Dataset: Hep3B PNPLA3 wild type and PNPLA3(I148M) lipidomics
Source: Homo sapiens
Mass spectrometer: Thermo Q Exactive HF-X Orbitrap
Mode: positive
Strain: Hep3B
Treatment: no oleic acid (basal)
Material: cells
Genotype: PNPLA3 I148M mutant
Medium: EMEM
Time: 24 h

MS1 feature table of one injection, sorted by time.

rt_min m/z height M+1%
21.97 952.2496 4.2e6 -
21.97 953.2389 2.9e6 -
21.97 970.6765 2.9e6 -
21.97 240.2188 1.5e6 -
21.97 961.7504 1.4e6 -
21.97 658.5098 1.4e6 42
21.97 962.0461 1.4e6 -
21.97 954.2258 1.2e6 -
21.97 240.2263 1.2e6 -
21.97 240.4701 9.9e5 -
21.97 943.8637 9.0e5 -
21.97 240.4768 8.6e5 -
21.98 1877.7418 8.2e6 148
21.98 214.3655 2.0e6 -
21.98 1605.4562 1.1e6 -
21.98 1005.8565 1.1e6 78
21.98 715.6591 9.7e5 -
21.98 822.7534 7.9e5 -
21.98 468.3889 7.7e5 -
22.00 1851.7241 3.9e6 132
22.00 1296.2373 3.1e6 -
22.00 943.2917 2.3e6 -
22.00 926.5805 2.1e6 -
22.00 633.5811 2.0e6 44
22.00 1599.4937 1.9e6 101
22.00 944.3066 1.4e6 -
22.00 1625.5084 1.4e6 80
22.00 512.4155 1.3e6 -
22.00 927.5693 1.2e6 -
22.00 1335.2632 1.2e6 -
22.00 302.7936 8.6e5 -
22.00 656.6339 7.7e5 -
22.00 314.3242 6.8e5 -
22.00 408.3681 6.6e5 -
22.01 682.6535 8.2e6 35
22.01 1321.2490 5.5e6 99
22.01 551.5028 5.3e6 46
22.01 935.7937 1.7e6 -
22.01 1960.8512 9.8e5 -
22.01 233.7154 8.7e5 -
22.01 233.9664 7.8e5 -
22.03 955.8084 4.8e6 76
22.03 1347.2653 2.4e6 108
22.03 1689.5418 2.1e6 115
22.03 1437.3092 2.1e6 86
22.03 935.9709 1.9e6 -
22.03 383.3303 1.8e6 -
22.03 1411.2969 1.5e6 -
22.03 605.5490 1.5e6 50
22.03 1573.4784 1.2e6 141
22.03 1413.3036 1.1e6 -
22.03 761.6979 7.7e5 -
22.03 746.5628 7.2e5 -
22.04 985.8942 6.5e6 -
22.04 777.6516 2.0e6 -
22.04 1715.5578 1.6e6 123
22.05 990.9044 5.5e6 58
22.05 718.6460 2.6e6 -
22.05 876.8009 2.0e6 -
22.05 1050.9416 1.5e6 68
22.05 852.7978 1.3e6 -
22.05 537.5352 1.1e6 48
22.05 880.8298 8.9e5 -
22.07 575.5027 1.4e6 48
22.07 760.6963 9.6e5 -
22.07 902.8158 9.3e5 75
22.07 717.6131 8.8e5 -
22.07 512.3005 7.6e5 -
22.07 727.6698 7.3e5 -
22.07 803.6668 7.0e5 -
22.08 607.5656 3.0e6 38
22.08 1825.7103 2.1e6 164
22.08 666.6581 2.0e6 -
22.08 689.6411 1.6e6 -
22.08 352.2453 1.2e6 -
22.08 282.2790 1.1e6 -
22.08 204.0979 6.9e5 -
22.10 1038.9409 8.3e6 68
22.10 635.5967 6.4e6 45
22.10 723.6010 5.5e6 -
22.10 665.5981 4.0e6 51
22.10 699.6035 3.5e6 -
22.10 929.7921 2.7e6 62
22.10 549.4868 2.3e6 45
22.10 668.6165 1.9e6 -
22.10 579.5343 1.8e6 46
22.10 968.8842 1.4e6 -
22.10 1800.6956 1.3e6 -
22.10 384.3254 1.1e6 -
22.10 1215.0033 9.7e5 67
22.10 916.9236 8.2e5 -
22.10 900.9100 7.4e5 -
22.10 244.1904 6.2e5 -
22.12 684.6116 2.5e6 -
22.12 1024.9255 1.6e6 78
22.12 707.6053 1.4e6 -
22.12 1022.9112 1.3e6 61
22.12 1056.9501 1.1e6 86
22.12 966.8969 8.6e5 -
22.12 1891.7573 7.8e5 123
22.12 527.4348 7.3e5 -
22.13 1295.2331 3.7e6 85
22.13 663.6288 2.3e6 49
22.13 1005.8821 2.2e6 83
22.13 504.0405 1.1e6 -
22.13 1021.8548 8.6e5 -
22.13 523.4714 8.4e5 -
22.13 1866.7467 8.3e5 95
22.13 1918.7737 6.5e5 -
22.13 1053.9306 6.2e5 -
22.14 702.6503 2.4e6 -
22.14 1027.9463 2.1e6 67
22.14 848.7700 9.3e5 -
22.14 786.7112 7.0e5 -
22.16 979.8655 7.3e6 73
22.16 1030.9358 3.0e6 64
22.16 995.8396 2.0e6 87
22.16 1361.2812 1.9e6 98
22.16 565.5664 1.0e6 -
22.16 211.1328 8.7e5 -
22.16 966.0771 6.3e5 -
22.17 675.6276 1.9e6 44
22.17 639.5820 8.9e5 -
22.19 953.8502 3.8e6 69
22.19 1004.9200 1.7e6 68
22.19 969.8248 1.0e6 83
22.21 1090.9726 4.4e6 75
22.21 1026.9407 2.8e6 -
22.22 824.7690 8.2e5 -
22.24 1064.9569 8.1e6 74
22.24 723.5108 1.2e6 -
22.24 1005.8580 8.8e5 -
22.24 725.6079 8.1e5 -
22.24 256.2633 7.9e5 -
22.24 537.5063 6.6e5 -
22.25 1349.2816 4.2e6 103
22.25 746.6580 3.9e6 -
22.25 420.3183 9.2e5 -
22.26 1047.9827 4.6e6 92
22.26 1380.2466 3.7e6 101
22.26 1358.2707 2.6e6 113
22.26 243.2108 2.4e6 18
22.26 257.2262 2.0e6 25
22.26 259.2418 1.7e6 -
22.26 287.2732 1.7e6 -
22.26 215.1794 1.5e6 -
22.26 273.2574 1.3e6 -
22.26 752.6903 1.3e6 53
22.26 229.1950 1.2e6 -
22.26 679.6357 1.2e6 47
22.26 247.2417 9.9e5 -
22.26 233.2263 9.4e5 -
22.26 1627.5268 8.2e5 138
22.26 203.1793 8.1e5 -
22.26 201.1637 7.7e5 -
22.26 219.2105 7.4e5 -
22.26 261.2575 7.0e5 -
22.28 1401.3128 2.7e6 123
22.28 722.6806 2.5e6 -
22.28 725.6872 2.3e6 -
22.28 723.6797 2.0e6 45
22.28 313.1430 1.4e6 22
22.28 703.6546 9.5e5 -
22.28 217.1949 7.6e5 -
22.28 509.4746 7.6e5 -
22.28 649.6124 7.5e5 -
22.28 367.2848 7.3e5 -
22.28 371.4350 6.9e5 -
22.30 748.6958 5.8e6 54
22.30 892.8686 3.7e6 63
22.30 1693.5747 1.7e6 111
22.30 747.6614 1.2e6 -
22.30 619.6013 9.9e5 47
22.30 285.2421 8.4e5 -
22.30 918.8849 7.8e5 -
22.31 1041.9572 7.0e6 68
22.31 1036.9262 4.5e6 65
22.31 1070.9687 2.4e6 80
22.31 1035.8731 2.4e6 71
22.31 927.8319 1.1e6 78
22.31 605.5488 9.8e5 -
22.31 1056.9848 9.7e5 -
22.31 663.6387 8.3e5 -
22.33 715.6600 4.7e6 44
22.33 1985.8353 2.2e6 107
22.33 1667.5561 1.5e6 157
22.33 719.6491 1.2e6 -
22.33 637.6238 7.7e5 -
22.34 1009.8552 6.1e6 64
22.34 1044.9514 6.1e6 88
22.34 1959.8189 5.5e6 136
22.34 866.8523 2.0e6 55
22.34 1031.9751 1.6e6 -
22.34 661.6130 1.3e6 -
22.34 593.5869 1.2e6 -
22.34 980.8917 9.3e5 -
22.34 247.2266 9.2e5 -
22.34 1720.5919 9.0e5 -
22.34 247.2342 7.4e5 -
22.34 247.4778 6.4e5 -
